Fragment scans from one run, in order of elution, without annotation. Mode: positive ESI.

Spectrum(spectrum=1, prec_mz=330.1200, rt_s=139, mass_to_charge=np.array([86.098, 98.972, 124.988, 132.041, 132.050, 133.051, 153.056, 155.081, 156.139, 158.996, 168.110, 187.111, 201.011, 294.124]), intensity=np.array([109, 167, 86, 611, 1000, 221, 174, 102, 104, 208, 89, 86, 226, 160]))

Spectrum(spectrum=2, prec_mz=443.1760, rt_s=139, mass_to_charge=np.array([132.046, 150.090, 150.100, 198.128, 216.119, 216.130, 260.091, 281.152, 359.161, 360.163, 389.160, 389.174, 407.180, 407.196]), intensity=np.array([91, 96, 261, 105, 142, 97, 260, 82, 1000, 113, 91, 105, 121, 86]))

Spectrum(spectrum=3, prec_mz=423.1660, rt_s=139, mass_to_charge=np.array([70.065, 97.031, 197.138, 210.085, 210.118, 226.143, 243.140, 244.156, 282.160, 321.135, 321.147, 339.151, 339.168, 406.215]), intensity=np.array([94, 80, 164, 78, 73, 148, 73, 1000, 72, 73, 70, 156, 112, 231]))

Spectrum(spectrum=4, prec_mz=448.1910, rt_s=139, mass_to_charge=np.array([116.080, 132.055, 152.049, 166.070, 197.124, 208.130, 254.089, 256.058, 287.077, 320.171, 331.124, 347.256, 349.209, 377.990]), intensity=np.array([563, 361, 329, 532, 392, 279, 335, 253, 1000, 304, 348, 279, 304, 253]))

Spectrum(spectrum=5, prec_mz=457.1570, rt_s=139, mass_to_charge=np.array([120.083, 198.091, 226.070, 241.085, 278.111, 278.122, 295.134, 327.133, 355.129, 373.140, 373.181, 373.202, 374.145, 421.154]), intensity=np.array([399, 160, 154, 181, 368, 460, 206, 212, 270, 1000, 251, 204, 345, 168]))

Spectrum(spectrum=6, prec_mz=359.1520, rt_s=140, mass_to_charge=np.array([86.099, 116.070, 116.081, 122.062, 123.048, 130.049, 137.068, 147.075, 150.057, 150.091, 185.159, 216.132, 246.160, 318.122]), intensity=np.array([186, 160, 229, 138, 186, 1000, 183, 169, 146, 567, 127, 203, 149, 138]))

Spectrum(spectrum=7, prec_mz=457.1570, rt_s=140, mass_to_charge=np.array([120.083, 148.061, 198.089, 198.099, 212.102, 226.073, 233.083, 246.115, 278.115, 373.134, 373.149, 374.141, 374.154, 421.160]), intensity=np.array([391, 172, 214, 179, 213, 295, 391, 175, 1000, 904, 658, 250, 245, 454]))

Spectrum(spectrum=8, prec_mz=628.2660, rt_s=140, mass_to_charge=np.array([86.097, 115.041, 132.038, 214.147, 232.156, 281.110, 307.126, 415.077, 554.492, 610.210, 610.269, 610.295, 611.273, 611.308]), intensity=np.array([57, 76, 47, 468, 252, 58, 62, 50, 76, 56, 1000, 212, 307, 115]))

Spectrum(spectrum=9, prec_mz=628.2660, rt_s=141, mass_to_charge=np.array([132.041, 133.054, 191.098, 214.151, 232.153, 244.165, 346.191, 364.193, 382.179, 382.199, 610.268, 610.293, 611.274, 611.298]), intensity=np.array([69, 147, 163, 609, 319, 80, 232, 171, 135, 90, 1000, 291, 239, 85]))

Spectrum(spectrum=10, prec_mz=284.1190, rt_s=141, mass_to_charge=np.array([105.070, 111.060, 121.033, 134.091, 134.103, 150.080, 152.052, 184.069, 212.132, 224.154, 244.130, 248.128, 266.138, 266.149]), intensity=np.array([1000, 128, 131, 181, 98, 98, 175, 169, 199, 110, 101, 184, 216, 134]))

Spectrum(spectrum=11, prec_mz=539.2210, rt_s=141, mass_to_charge=np.array([120.082, 215.141, 226.167, 244.152, 293.150, 294.153, 319.133, 341.176, 359.189, 440.123, 468.174, 503.237, 521.233, 521.254]), intensity=np.array([118, 176, 105, 91, 1000, 194, 124, 324, 217, 87, 116, 103, 105, 130]))

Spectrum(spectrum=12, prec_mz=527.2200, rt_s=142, mass_to_charge=np.array([200.093, 210.123, 276.001, 276.012, 276.994, 281.153, 282.164, 287.148, 329.174, 347.179, 381.167, 397.179, 492.125, 527.223]), intensity=np.array([103, 122, 584, 324, 122, 1000, 427, 180, 247, 215, 103, 125, 133, 157]))

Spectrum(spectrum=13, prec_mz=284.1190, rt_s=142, mass_to_charge=np.array([79.056, 91.053, 98.059, 105.070, 105.078, 108.044, 113.078, 134.092, 134.099, 182.129, 188.119, 248.124, 266.139, 267.142]), intensity=np.array([110, 148, 81, 1000, 126, 93, 85, 197, 80, 81, 135, 85, 127, 91]))

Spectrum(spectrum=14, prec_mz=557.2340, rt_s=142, mass_to_charge=np.array([123.044, 159.005, 215.147, 227.045, 233.150, 279.130, 310.200, 311.163, 312.163, 312.184, 341.171, 378.214, 521.251, 539.272]), intensity=np.array([92, 208, 208, 92, 271, 142, 92, 1000, 162, 174, 303, 132, 90, 92]))

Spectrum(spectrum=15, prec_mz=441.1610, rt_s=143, mass_to_charge=np.array([130.049, 132.040, 132.051, 147.053, 148.059, 208.106, 219.112, 279.137, 279.157, 280.130, 293.125, 323.163, 329.100, 357.145]), intensity=np.array([1000, 202, 141, 169, 181, 148, 141, 133, 186, 179, 188, 200, 146, 318]))

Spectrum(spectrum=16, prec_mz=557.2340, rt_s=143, mass_to_charge=np.array([119.080, 215.136, 229.119, 233.143, 233.152, 311.160, 311.179, 341.168, 345.103, 359.180, 377.206, 394.111, 409.141, 539.250]), intensity=np.array([91, 96, 102, 308, 134, 1000, 316, 130, 91, 219, 118, 121, 105, 107]))

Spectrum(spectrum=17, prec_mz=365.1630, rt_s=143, mass_to_charge=np.array([86.104, 122.059, 122.067, 146.088, 167.002, 185.015, 210.114, 230.162, 235.144, 237.130, 275.045, 281.142, 281.156, 311.166]), intensity=np.array([262, 354, 602, 187, 163, 378, 172, 211, 515, 223, 193, 274, 1000, 202]))

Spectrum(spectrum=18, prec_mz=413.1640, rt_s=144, mass_to_charge=np.array([120.064, 132.042, 136.063, 150.088, 150.098, 152.110, 169.093, 186.115, 195.110, 195.119, 209.102, 233.100, 359.164, 413.163]), intensity=np.array([156, 180, 376, 423, 516, 182, 161, 291, 209, 151, 153, 153, 1000, 256]))

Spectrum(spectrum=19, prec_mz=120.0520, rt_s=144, mass_to_charge=np.array([60.983, 77.038, 78.040, 78.049, 89.039, 91.054, 92.064, 94.062, 102.048, 103.045, 103.051, 103.056, 104.058, 105.063]), intensity=np.array([38, 1000, 43, 52, 52, 446, 63, 51, 171, 72, 369, 463, 109, 36]))

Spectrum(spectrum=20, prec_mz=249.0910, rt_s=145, mass_to_charge=np.array([91.051, 119.053, 120.044, 136.060, 143.022, 168.030, 173.072, 174.082, 175.087, 180.983, 187.088, 188.088, 203.122, 231.114]), intensity=np.array([72, 102, 70, 120, 117, 161, 1000, 227, 153, 55, 405, 69, 101, 70]))

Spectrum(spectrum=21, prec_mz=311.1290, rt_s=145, mass_to_charge=np.array([70.072, 114.975, 121.033, 122.061, 132.080, 136.038, 136.081, 150.929, 172.091, 180.086, 199.063, 213.124, 220.915, 266.143]), intensity=np.array([126, 132, 251, 149, 161, 114, 140, 178, 254, 1000, 126, 190, 175, 205]))

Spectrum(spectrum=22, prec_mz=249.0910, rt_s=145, mass_to_charge=np.array([119.041, 147.055, 167.041, 168.024, 168.035, 168.086, 173.071, 174.069, 174.080, 175.087, 187.088, 225.183, 231.116, 232.112]), intensity=np.array([75, 73, 74, 66, 410, 74, 1000, 264, 198, 227, 546, 72, 160, 65]))

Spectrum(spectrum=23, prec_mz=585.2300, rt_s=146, mass_to_charge=np.array([158.057, 220.063, 243.136, 244.152, 275.148, 299.999, 321.135, 321.151, 339.155, 351.157, 369.174, 370.169, 387.182, 405.188]), intensity=np.array([80, 79, 332, 92, 87, 76, 106, 129, 1000, 130, 127, 92, 414, 80]))

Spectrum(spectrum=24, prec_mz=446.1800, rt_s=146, mass_to_charge=np.array([86.096, 129.103, 159.051, 199.080, 201.133, 203.067, 248.127, 248.137, 266.142, 267.140, 299.108, 428.182, 428.199, 429.194]), intensity=np.array([151, 97, 157, 110, 95, 101, 119, 154, 1000, 172, 194, 237, 160, 235]))

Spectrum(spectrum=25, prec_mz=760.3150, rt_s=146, mass_to_charge=np.array([180.146, 211.107, 214.146, 232.152, 232.169, 288.121, 346.252, 409.066, 437.161, 724.319, 742.313, 743.307, 743.330, 760.323]), intensity=np.array([62, 54, 223, 155, 50, 62, 92, 51, 79, 90, 583, 233, 217, 1000]))

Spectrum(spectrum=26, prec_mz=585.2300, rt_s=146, mass_to_charge=np.array([197.145, 243.132, 244.156, 273.059, 275.137, 321.145, 339.155, 340.148, 351.156, 369.169, 387.182, 567.182, 568.275, 585.237]), intensity=np.array([73, 202, 203, 82, 87, 137, 1000, 222, 144, 121, 159, 75, 150, 214]))

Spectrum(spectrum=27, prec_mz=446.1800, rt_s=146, mass_to_charge=np.array([86.099, 87.054, 133.060, 134.097, 185.171, 248.138, 249.130, 266.140, 267.142, 299.101, 347.071, 428.194, 429.191, 446.186]), intensity=np.array([81, 64, 119, 74, 74, 66, 63, 1000, 148, 59, 83, 89, 80, 63]))

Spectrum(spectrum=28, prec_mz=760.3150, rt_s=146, mass_to_charge=np.array([214.143, 232.157, 233.152, 276.144, 415.865, 478.234, 478.251, 479.406, 544.220, 587.166, 742.282, 742.320, 743.322, 760.304]), intensity=np.array([252, 365, 114, 95, 114, 168, 96, 114, 95, 95, 226, 1000, 407, 480]))

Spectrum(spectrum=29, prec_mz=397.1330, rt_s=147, mass_to_charge=np.array([86.061, 87.047, 104.069, 109.031, 127.037, 128.070, 132.046, 194.082, 212.093, 230.102, 231.117, 248.113, 249.116, 266.134]), intensity=np.array([883, 101, 63, 59, 90, 137, 1000, 184, 127, 551, 66, 429, 69, 79]))

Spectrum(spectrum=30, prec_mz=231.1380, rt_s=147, mass_to_charge=np.array([69.070, 69.075, 72.080, 86.099, 86.106, 97.065, 114.056, 118.035, 136.064, 141.070, 158.840, 168.146, 186.097, 212.067]), intensity=np.array([145, 62, 96, 1000, 127, 381, 99, 225, 741, 63, 63, 68, 98, 70]))

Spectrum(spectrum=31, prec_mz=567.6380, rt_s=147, mass_to_charge=np.array([123.045, 123.050, 132.046, 178.121, 261.023, 321.052, 330.077, 371.068, 381.074, 390.060, 423.230, 427.101, 540.163, 550.239]), intensity=np.array([471, 146, 1000, 85, 127, 740, 144, 139, 106, 83, 80, 218, 109, 91]))

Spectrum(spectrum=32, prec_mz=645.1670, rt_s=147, mass_to_charge=np.array([97.035, 123.039, 132.045, 132.068, 133.050, 323.164, 334.088, 334.107, 335.099, 353.057, 413.077, 419.179, 505.086, 614.516]), intensity=np.array([99, 90, 468, 78, 120, 102, 1000, 255, 160, 271, 147, 88, 82, 92]))

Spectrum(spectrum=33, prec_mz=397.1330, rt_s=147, mass_to_charge=np.array([86.059, 86.066, 97.029, 104.072, 127.040, 128.072, 132.045, 133.050, 145.052, 194.085, 212.091, 212.100, 230.104, 248.113]), intensity=np.array([904, 167, 83, 128, 85, 351, 1000, 84, 102, 134, 133, 88, 559, 377]))

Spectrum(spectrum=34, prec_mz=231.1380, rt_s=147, mass_to_charge=np.array([69.070, 72.082, 83.093, 86.097, 86.103, 87.050, 87.099, 97.066, 119.096, 132.063, 136.060, 160.085, 174.082, 184.085]), intensity=np.array([276, 285, 71, 1000, 382, 93, 231, 190, 96, 73, 740, 74, 81, 72]))

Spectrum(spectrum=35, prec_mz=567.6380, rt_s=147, mass_to_charge=np.array([123.040, 123.046, 124.057, 132.045, 147.048, 261.028, 263.067, 272.068, 321.042, 321.058, 324.196, 388.211, 423.076, 515.140]), intensity=np.array([112, 318, 60, 1000, 71, 338, 119, 80, 290, 556, 90, 73, 68, 68]))

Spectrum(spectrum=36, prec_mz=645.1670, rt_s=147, mass_to_charge=np.array([85.027, 123.046, 132.042, 132.055, 334.091, 335.099, 353.056, 410.086, 413.077, 414.068, 417.085, 419.130, 476.680, 562.179]), intensity=np.array([41, 129, 72, 62, 1000, 71, 104, 69, 50, 41, 72, 40, 59, 41]))

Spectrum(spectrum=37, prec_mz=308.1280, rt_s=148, mass_to_charge=np.array([108.046, 112.108, 138.050, 138.058, 139.060, 149.069, 150.089, 152.068, 172.087, 194.110, 209.130, 211.104, 235.109, 237.134]), intensity=np.array([85, 85, 232, 114, 120, 85, 91, 192, 82, 114, 131, 1000, 106, 89]))

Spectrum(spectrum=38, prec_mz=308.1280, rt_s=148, mass_to_charge=np.array([81.036, 102.062, 108.087, 112.043, 126.984, 136.062, 138.055, 151.094, 165.122, 168.068, 203.081, 209.061, 211.105, 212.111]), intensity=np.array([103, 73, 122, 242, 111, 101, 271, 197, 75, 122, 94, 107, 1000, 182]))

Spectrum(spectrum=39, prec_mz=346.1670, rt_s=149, mass_to_charge=np.array([72.079, 74.064, 86.097, 86.102, 144.070, 185.166, 186.116, 201.129, 207.877, 215.095, 215.115, 233.115, 240.074, 240.123]), intensity=np.array([244, 132, 766, 323, 84, 557, 117, 84, 149, 1000, 160, 84, 115, 106]))

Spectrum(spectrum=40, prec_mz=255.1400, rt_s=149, mass_to_charge=np.array([81.044, 95.062, 96.085, 109.077, 111.061, 112.113, 115.092, 124.049, 137.072, 137.080, 155.081, 173.090, 226.106, 240.109]), intensity=np.array([192, 600, 167, 536, 142, 155, 115, 130, 1000, 217, 258, 584, 150, 117]))

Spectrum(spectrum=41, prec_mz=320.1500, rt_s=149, mass_to_charge=np.array([98.060, 99.068, 116.071, 127.056, 132.071, 132.964, 136.061, 143.079, 143.089, 152.082, 186.098, 188.102, 192.102, 221.134]), intensity=np.array([141, 167, 1000, 181, 139, 142, 237, 453, 218, 142, 170, 279, 145, 191]))

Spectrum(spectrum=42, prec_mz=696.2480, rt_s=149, mass_to_charge=np.array([120.082, 166.088, 177.104, 178.108, 223.109, 224.105, 224.117]), intensity=np.array([61, 203, 159, 34, 1000, 32, 62]))

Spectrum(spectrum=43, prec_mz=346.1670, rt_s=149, mass_to_charge=np.array([72.080, 72.086, 86.094, 86.100, 170.084, 185.165, 185.173, 187.115, 215.092, 215.103, 237.077, 285.130, 328.106, 328.124]), intensity=np.array([196, 385, 378, 346, 121, 439, 194, 104, 1000, 510, 102, 188, 137, 244]))

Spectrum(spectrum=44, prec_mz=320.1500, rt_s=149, mass_to_charge=np.array([70.064, 86.096, 98.058, 98.065, 116.073, 136.063, 143.077, 146.105, 173.107, 188.107, 197.134, 208.105, 259.120, 320.153]), intensity=np.array([132, 186, 188, 313, 1000, 150, 159, 228, 209, 302, 132, 173, 137, 163]))

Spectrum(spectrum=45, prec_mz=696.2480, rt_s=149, mass_to_charge=np.array([120.081, 120.091, 166.087, 167.094, 177.103, 178.113, 223.108, 224.113, 688.723]), intensity=np.array([87, 23, 207, 25, 158, 24, 1000, 118, 20]))

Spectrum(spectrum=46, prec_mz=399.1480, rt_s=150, mass_to_charge=np.array([116.070, 120.080, 171.088, 184.087, 198.094, 205.072, 216.086, 250.106, 305.167, 310.145, 315.137, 316.132, 327.125, 345.150]), intensity=np.array([165, 662, 349, 195, 280, 225, 163, 192, 165, 209, 1000, 189, 178, 272]))

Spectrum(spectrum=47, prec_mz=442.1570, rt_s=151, mass_to_charge=np.array([96.045, 144.063, 155.084, 162.096, 175.089, 177.076, 200.076, 246.077, 263.150, 281.150, 293.168, 294.148, 296.130, 358.139]), intensity=np.array([391, 281, 146, 148, 146, 148, 165, 256, 260, 1000, 197, 192, 156, 146]))

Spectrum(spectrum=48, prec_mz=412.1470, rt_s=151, mass_to_charge=np.array([118.079, 118.088, 123.047, 129.111, 132.048, 133.047, 136.063, 136.071, 137.048, 162.044, 196.106, 251.111, 280.127, 369.176]), intensity=np.array([294, 915, 355, 708, 435, 303, 906, 327, 491, 1000, 343, 428, 617, 268]))

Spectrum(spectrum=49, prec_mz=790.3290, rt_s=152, mass_to_charge=np.array([123.043, 132.039, 132.049, 178.120, 214.140, 244.154, 282.084, 394.105, 395.111, 544.250, 646.189, 772.328, 773.329, 790.330]), intensity=np.array([77, 66, 178, 71, 125, 75, 77, 85, 99, 78, 64, 696, 219, 1000]))

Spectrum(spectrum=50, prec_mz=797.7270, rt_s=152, mass_to_charge=np.array([123.041, 123.050, 132.045, 133.045, 331.082, 339.059, 392.105, 410.077, 411.081, 470.098, 470.126, 471.102, 515.662, 530.103]), intensity=np.array([236, 108, 963, 46, 226, 55, 56, 1000, 126, 160, 43, 58, 44, 45]))

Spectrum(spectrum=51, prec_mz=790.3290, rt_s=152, mass_to_charge=np.array([123.048, 132.044, 132.051, 214.146, 232.153, 244.156, 395.114, 516.699, 628.243, 645.177, 747.323, 772.319, 773.321, 790.338]), intensity=np.array([179, 82, 53, 187, 196, 88, 57, 55, 69, 50, 67, 999, 122, 1000]))

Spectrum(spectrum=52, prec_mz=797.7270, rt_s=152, mass_to_charge=np.array([123.044, 132.045, 133.049, 231.034, 279.044, 331.088, 339.078, 392.108, 410.075, 410.104, 411.083, 470.091, 488.083, 661.156]), intensity=np.array([244, 816, 42, 40, 38, 182, 43, 40, 1000, 36, 89, 69, 84, 57]))

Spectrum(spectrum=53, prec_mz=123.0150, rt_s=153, mass_to_charge=np.array([51.025, 77.040, 77.046, 78.034, 79.059, 80.051, 80.057, 81.060, 94.072, 95.046, 95.053, 96.050, 106.025, 106.068]), intensity=np.array([55, 1000, 518, 269, 55, 467, 130, 67, 101, 315, 188, 92, 125, 55]))

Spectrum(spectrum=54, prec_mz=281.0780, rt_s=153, mass_to_charge=np.array([70.067, 91.058, 112.116, 120.083, 130.066, 136.063, 149.022, 162.039, 162.048, 163.042, 163.057, 172.087, 175.089, 265.172]), intensity=np.array([66, 91, 190, 1000, 209, 184, 62, 69, 74, 61, 57, 52, 68, 51]))

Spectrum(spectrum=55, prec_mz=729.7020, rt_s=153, mass_to_charge=np.array([123.044, 132.042, 132.048, 133.043, 163.057, 263.057, 272.071, 321.046, 334.116, 344.087, 381.089, 405.086, 405.100, 419.112]), intensity=np.array([263, 254, 353, 128, 134, 255, 193, 307, 126, 1000, 290, 112, 200, 166]))

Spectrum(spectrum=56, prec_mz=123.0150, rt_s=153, mass_to_charge=np.array([77.040, 78.032, 78.045, 78.052, 79.043, 80.048, 80.054, 81.043, 95.050, 95.056, 106.027, 106.068, 107.062, 121.080]), intensity=np.array([1000, 116, 75, 154, 75, 180, 52, 55, 112, 230, 67, 58, 90, 84]))

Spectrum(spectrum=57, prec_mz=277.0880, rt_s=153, mass_to_charge=np.array([83.063, 84.049, 97.027, 103.056, 103.065, 112.046, 120.081, 121.085, 134.057, 136.063, 151.093, 176.106, 201.042, 232.146]), intensity=np.array([62, 170, 45, 56, 55, 40, 1000, 129, 40, 40, 44, 61, 43, 53]))

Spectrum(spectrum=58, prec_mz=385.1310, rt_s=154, mass_to_charge=np.array([120.086, 121.028, 126.051, 133.069, 166.088, 209.042, 225.173, 228.112, 255.115, 301.121, 301.133, 302.129, 304.228, 327.125]), intensity=np.array([189, 269, 161, 208, 164, 159, 374, 166, 463, 1000, 187, 367, 262, 176]))

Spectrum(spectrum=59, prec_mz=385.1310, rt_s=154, mass_to_charge=np.array([120.079, 126.061, 140.075, 176.070, 194.082, 194.093, 205.141, 206.158, 217.100, 225.168, 225.181, 286.149, 301.123, 302.127]), intensity=np.array([301, 216, 168, 162, 188, 142, 162, 216, 165, 360, 218, 145, 1000, 211]))

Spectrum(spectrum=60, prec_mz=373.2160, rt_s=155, mass_to_charge=np.array([86.100, 123.045, 129.114, 130.048, 147.078, 199.180, 200.199, 223.161, 228.105, 229.134, 233.144, 244.135, 260.176, 329.195]), intensity=np.array([417, 120, 118, 1000, 697, 446, 150, 118, 134, 146, 196, 115, 157, 226]))

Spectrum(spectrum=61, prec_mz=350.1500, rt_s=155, mass_to_charge=np.array([74.060, 86.061, 116.071, 121.035, 121.066, 135.080, 163.085, 181.090, 188.110, 194.116, 212.128, 212.138, 230.139, 272.159]), intensity=np.array([419, 390, 1000, 235, 232, 291, 236, 193, 675, 291, 829, 231, 298, 215]))

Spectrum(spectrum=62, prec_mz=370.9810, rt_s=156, mass_to_charge=np.array([121.029, 175.956, 186.067, 187.070, 192.957, 223.993, 239.991, 242.002, 257.999, 267.981, 285.993, 286.005, 286.994, 287.011]), intensity=np.array([657, 424, 536, 101, 241, 84, 202, 513, 272, 377, 1000, 260, 212, 139]))

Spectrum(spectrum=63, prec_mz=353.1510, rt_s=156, mass_to_charge=np.array([70.074, 120.080, 120.087, 155.044, 192.961, 208.106, 208.115, 254.111, 254.148, 255.113, 268.990, 312.839, 325.165, 353.148]), intensity=np.array([66, 61, 74, 421, 63, 140, 71, 1000, 112, 84, 97, 63, 61, 74]))

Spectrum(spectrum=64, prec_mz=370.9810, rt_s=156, mass_to_charge=np.array([121.028, 122.034, 175.951, 175.961, 186.068, 192.961, 239.996, 241.996, 242.006, 257.999, 267.982, 268.995, 285.995, 286.998]), intensity=np.array([645, 80, 76, 198, 642, 240, 136, 237, 388, 404, 407, 104, 1000, 139]))

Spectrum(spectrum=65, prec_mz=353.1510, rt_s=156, mass_to_charge=np.array([112.107, 122.063, 155.038, 155.048, 166.087, 171.073, 220.079, 234.127, 241.072, 244.085, 254.112, 255.129, 268.991, 308.097]), intensity=np.array([71, 80, 95, 191, 92, 79, 66, 83, 80, 66, 1000, 115, 96, 89]))

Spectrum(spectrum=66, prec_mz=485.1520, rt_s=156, mass_to_charge=np.array([87.045, 174.079, 311.196, 317.087, 323.205, 336.130, 336.144, 337.132, 354.146, 354.206, 355.145, 367.106, 424.171, 485.146]), intensity=np.array([176, 634, 352, 204, 168, 1000, 872, 176, 897, 172, 231, 298, 168, 248]))

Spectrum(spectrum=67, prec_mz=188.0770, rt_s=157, mass_to_charge=np.array([61.032, 107.049, 115.055, 117.072, 127.053, 128.068, 131.054, 132.048, 133.070, 145.062, 145.071, 156.105, 174.115, 186.090]), intensity=np.array([110, 227, 1000, 138, 324, 191, 195, 192, 316, 310, 372, 151, 115, 108]))

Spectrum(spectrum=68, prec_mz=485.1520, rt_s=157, mass_to_charge=np.array([174.076, 174.085, 226.070, 259.071, 270.085, 285.137, 293.019, 294.115, 336.131, 354.142, 387.188, 397.185, 401.187, 424.664]), intensity=np.array([507, 654, 214, 196, 440, 244, 327, 315, 1000, 536, 250, 214, 202, 238]))

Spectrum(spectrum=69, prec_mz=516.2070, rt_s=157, mass_to_charge=np.array([116.071, 181.053, 192.074, 200.106, 202.094, 213.122, 213.143, 214.128, 266.111, 268.097, 286.108, 287.105, 427.163, 473.156]), intensity=np.array([179, 107, 104, 92, 116, 1000, 177, 92, 99, 300, 115, 128, 138, 111]))

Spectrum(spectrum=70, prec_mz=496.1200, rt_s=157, mass_to_charge=np.array([144.099, 185.046, 203.053, 222.103, 252.061, 309.100, 347.099, 348.098, 374.099, 374.118, 375.120, 424.149, 459.177, 496.126]), intensity=np.array([28, 81, 42, 39, 33, 33, 1000, 75, 152, 30, 29, 29, 38, 237]))

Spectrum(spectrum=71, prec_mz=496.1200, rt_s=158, mass_to_charge=np.array([175.087, 185.043, 203.048, 335.109, 347.096, 348.093, 348.105, 374.105, 469.138]), intensity=np.array([29, 38, 22, 47, 1000, 24, 31, 124, 70]))

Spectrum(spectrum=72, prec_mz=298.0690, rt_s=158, mass_to_charge=np.array([94.042, 119.039, 136.061, 136.069, 137.067, 144.034, 144.044, 178.063, 243.125, 245.161, 252.114, 263.138, 267.152, 280.193]), intensity=np.array([44, 106, 1000, 523, 81, 60, 49, 60, 51, 64, 56, 66, 47, 51]))

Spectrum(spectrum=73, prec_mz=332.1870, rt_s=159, mass_to_charge=np.array([72.076, 74.066, 86.098, 87.100, 88.042, 102.056, 128.071, 129.071, 142.083, 142.089, 185.164, 187.106, 194.119, 199.176]), intensity=np.array([76, 80, 1000, 191, 130, 141, 351, 114, 74, 226, 83, 236, 87, 143]))

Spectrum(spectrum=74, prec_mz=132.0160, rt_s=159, mass_to_charge=np.array([77.038, 78.044, 81.041, 88.017, 91.055, 102.030, 102.037, 103.053, 104.053, 104.059, 105.035, 115.059, 117.062, 124.964]), intensity=np.array([1000, 180, 99, 99, 153, 127, 51, 66, 172, 112, 87, 102, 226, 51]))

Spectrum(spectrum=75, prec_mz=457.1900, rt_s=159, mass_to_charge=np.array([164.107, 230.145, 231.116, 244.101, 251.052, 260.099, 277.121, 295.172, 327.132, 355.134, 373.141, 373.163, 373.180, 374.184]), intensity=np.array([303, 288, 281, 369, 1000, 295, 389, 297, 300, 911, 953, 387, 1000, 790]))

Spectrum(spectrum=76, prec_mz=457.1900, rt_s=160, mass_to_charge=np.array([212.129, 230.147, 231.115, 244.100, 251.048, 260.092, 326.122, 356.150, 373.144, 373.174, 373.191, 403.175, 421.165, 421.193]), intensity=np.array([150, 272, 123, 264, 123, 223, 140, 261, 382, 1000, 159, 158, 120, 121]))

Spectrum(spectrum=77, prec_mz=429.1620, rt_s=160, mass_to_charge=np.array([72.084, 120.078, 120.093, 148.066, 152.074, 166.088, 184.072, 268.167, 271.041, 273.133, 327.141, 345.149, 394.177, 412.210]), intensity=np.array([193, 155, 323, 170, 203, 631, 147, 251, 184, 144, 167, 1000, 274, 150]))

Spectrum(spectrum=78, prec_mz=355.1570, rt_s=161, mass_to_charge=np.array([136.075, 140.072, 173.111, 221.076, 226.068, 239.073, 242.099, 244.080, 245.084, 254.870, 256.080, 257.090, 292.144, 339.121]), intensity=np.array([290, 129, 111, 191, 161, 125, 122, 930, 166, 255, 1000, 120, 259, 165]))

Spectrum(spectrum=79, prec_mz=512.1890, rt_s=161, mass_to_charge=np.array([60.085, 166.075, 188.052, 188.104, 188.114, 201.120, 230.055, 263.099, 304.133, 320.088, 333.080, 363.164, 364.201, 384.219]), intensity=np.array([155, 118, 237, 1000, 873, 114, 180, 118, 118, 122, 188, 135, 122, 118]))

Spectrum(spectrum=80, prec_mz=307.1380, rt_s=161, mass_to_charge=np.array([84.082, 97.038, 100.049, 117.079, 130.031, 130.128, 147.045, 152.062, 164.109, 174.053, 194.082, 212.135, 225.081, 230.166]), intensity=np.array([233, 198, 203, 260, 248, 156, 348, 156, 130, 1000, 124, 128, 156, 251]))

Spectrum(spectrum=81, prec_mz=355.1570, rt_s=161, mass_to_charge=np.array([124.074, 127.137, 136.077, 141.078, 191.039, 220.123, 226.073, 244.082, 244.091, 256.084, 257.084, 292.074, 307.168, 338.170]), intensity=np.array([44, 52, 54, 67, 60, 53, 245, 319, 200, 1000, 87, 71, 57, 47]))

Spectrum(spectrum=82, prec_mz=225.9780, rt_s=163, mass_to_charge=np.array([53.041, 67.056, 77.039, 79.054, 81.069, 81.076, 95.061, 96.080, 98.964, 112.111, 114.089, 138.097, 186.094, 208.982]), intensity=np.array([108, 142, 255, 704, 1000, 513, 170, 142, 156, 142, 125, 165, 201, 270]))

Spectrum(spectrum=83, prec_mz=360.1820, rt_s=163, mass_to_charge=np.array([84.051, 86.096, 86.103, 116.077, 121.085, 145.102, 182.116, 197.034, 199.178, 200.132, 203.117, 209.136, 258.110, 306.202]), intensity=np.array([86, 1000, 276, 102, 125, 79, 72, 75, 209, 347, 75, 71, 68, 106]))

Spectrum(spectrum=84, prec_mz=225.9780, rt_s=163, mass_to_charge=np.array([77.005, 78.043, 79.052, 79.058, 81.069, 81.076, 96.085, 109.045, 121.013, 151.044, 170.083, 180.057, 182.075, 209.165]), intensity=np.array([76, 78, 289, 350, 1000, 209, 89, 94, 111, 94, 87, 91, 85, 83]))

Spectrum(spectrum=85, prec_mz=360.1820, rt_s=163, mass_to_charge=np.array([86.097, 100.047, 107.062, 130.085, 162.086, 164.109, 199.186, 200.127, 200.136, 229.119, 247.121, 247.143, 307.177, 318.120]), intensity=np.array([1000, 61, 102, 58, 72, 102, 85, 212, 136, 65, 63, 74, 78, 58]))

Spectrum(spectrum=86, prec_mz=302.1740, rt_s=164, mass_to_charge=np.array([69.074, 85.044, 86.095, 86.099, 86.105, 123.052, 125.107, 136.064, 137.048, 140.108, 141.009, 146.065, 189.131, 203.077]), intensity=np.array([120, 138, 523, 1000, 221, 103, 103, 120, 123, 149, 146, 114, 164, 116]))

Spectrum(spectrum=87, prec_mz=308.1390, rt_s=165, mass_to_charge=np.array([97.031, 130.124, 150.090, 150.098, 164.103, 164.113, 174.059, 175.055, 212.127, 224.130, 230.143, 231.144, 272.153, 290.163]), intensity=np.array([213, 202, 288, 401, 244, 433, 267, 318, 669, 356, 1000, 213, 956, 371]))

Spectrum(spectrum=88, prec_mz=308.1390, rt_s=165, mass_to_charge=np.array([97.030, 130.124, 143.061, 146.119, 150.094, 164.109, 174.060, 175.056, 175.068, 212.133, 224.130, 230.137, 230.149, 272.148]), intensity=np.array([460, 332, 330, 638, 1000, 789, 360, 346, 353, 986, 806, 719, 646, 658]))

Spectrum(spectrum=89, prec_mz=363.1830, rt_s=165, mass_to_charge=np.array([108.046, 120.081, 130.037, 131.067, 150.096, 164.106, 166.116, 166.122, 200.129, 200.138, 201.132, 273.114, 309.179, 347.107]), intensity=np.array([113, 115, 174, 220, 166, 907, 104, 162, 1000, 370, 124, 109, 828, 101]))

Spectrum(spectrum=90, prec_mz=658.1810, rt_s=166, mass_to_charge=np.array([187.074, 188.071, 332.143, 369.050, 384.194, 390.146, 422.234, 425.207, 473.681, 484.237, 489.122, 507.254, 526.210, 597.227]), intensity=np.array([528, 736, 566, 566, 490, 830, 566, 490, 830, 509, 547, 622, 1000, 528]))

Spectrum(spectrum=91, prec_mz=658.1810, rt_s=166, mass_to_charge=np.array([229.172, 237.087, 256.098, 307.128, 325.119, 348.244, 411.252, 441.172, 480.178, 537.164, 576.146, 613.232, 623.181, 641.185]), intensity=np.array([901, 475, 1000, 770, 672, 934, 656, 738, 754, 492, 492, 852, 819, 508]))

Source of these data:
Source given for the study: cover crops
Preparation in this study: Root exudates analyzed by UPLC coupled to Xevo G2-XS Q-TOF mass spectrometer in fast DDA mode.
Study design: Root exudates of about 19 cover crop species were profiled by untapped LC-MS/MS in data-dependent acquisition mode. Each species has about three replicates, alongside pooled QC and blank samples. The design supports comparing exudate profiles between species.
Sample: material: root exudate
Project: CoverCrop RootExudates LCMS/MS DDA
Keywords: cover crops
